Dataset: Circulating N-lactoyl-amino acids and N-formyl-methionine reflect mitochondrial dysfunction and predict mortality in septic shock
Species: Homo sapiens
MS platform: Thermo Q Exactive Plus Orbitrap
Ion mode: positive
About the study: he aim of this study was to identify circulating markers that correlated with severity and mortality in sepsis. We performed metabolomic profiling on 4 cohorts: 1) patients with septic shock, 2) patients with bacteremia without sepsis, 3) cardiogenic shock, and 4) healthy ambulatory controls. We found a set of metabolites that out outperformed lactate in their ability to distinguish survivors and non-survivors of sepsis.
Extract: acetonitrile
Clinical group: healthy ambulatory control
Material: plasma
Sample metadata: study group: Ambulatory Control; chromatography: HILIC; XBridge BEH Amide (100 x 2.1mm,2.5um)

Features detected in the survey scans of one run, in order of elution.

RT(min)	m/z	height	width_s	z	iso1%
1.80	447.310	6.3e4	9	-	-
1.80	783.634	5.5e4	6	-	-
1.80	819.639	4.3e4	16	-	-
1.82	424.342	7.8e5	6	1	25
1.82	400.342	7.8e5	7	-	-
1.82	78.173	1.2e5	7	-	-
1.82	904.589	9.8e4	7	1	62
1.82	476.276	9.5e4	6	-	-
1.82	338.060	8.4e4	7	-	-
1.82	706.586	7.7e4	7	-	-
1.82	175.034	4.7e4	9	-	-
1.82	674.530	4.5e4	6	-	-
1.82	369.351	3.8e4	10	-	-
1.82	151.087	3.3e4	6	-	-
1.84	675.542	6.0e5	10	1	44
1.84	144.102	5.5e5	11	1	8
1.84	114.091	5.5e5	16	-	-
1.84	398.326	2.6e5	6	1	30
1.84	725.556	1.1e5	10	-	-
1.84	690.562	1.0e5	9	-	-
1.84	315.133	9.5e4	20	-	-
1.84	249.097	9.2e4	16	-	-
1.84	490.290	8.9e4	7	-	-
1.84	386.326	7.3e4	12	-	-
1.84	800.671	6.5e4	29	-	-
1.84	140.034	5.8e4	9	-	-
1.84	760.639	5.6e4	28	-	-
1.84	628.537	4.6e4	7	-	-
1.86	218.092	6.5e5	15	1	15
1.86	372.310	2.3e5	10	1	27
1.86	540.365	1.4e5	7	1	40
1.86	394.295	1.1e5	10	-	-
1.86	89.071	7.3e4	16	-	-
1.86	349.139	7.2e4	19	-	-
1.86	723.540	6.5e4	7	-	-
1.86	115.050	6.4e4	20	-	-
1.86	442.160	6.1e4	11	-	-
1.86	720.588	5.8e4	17	-	-
1.86	330.246	5.5e4	6	-	-
1.86	168.065	5.3e4	13	-	-
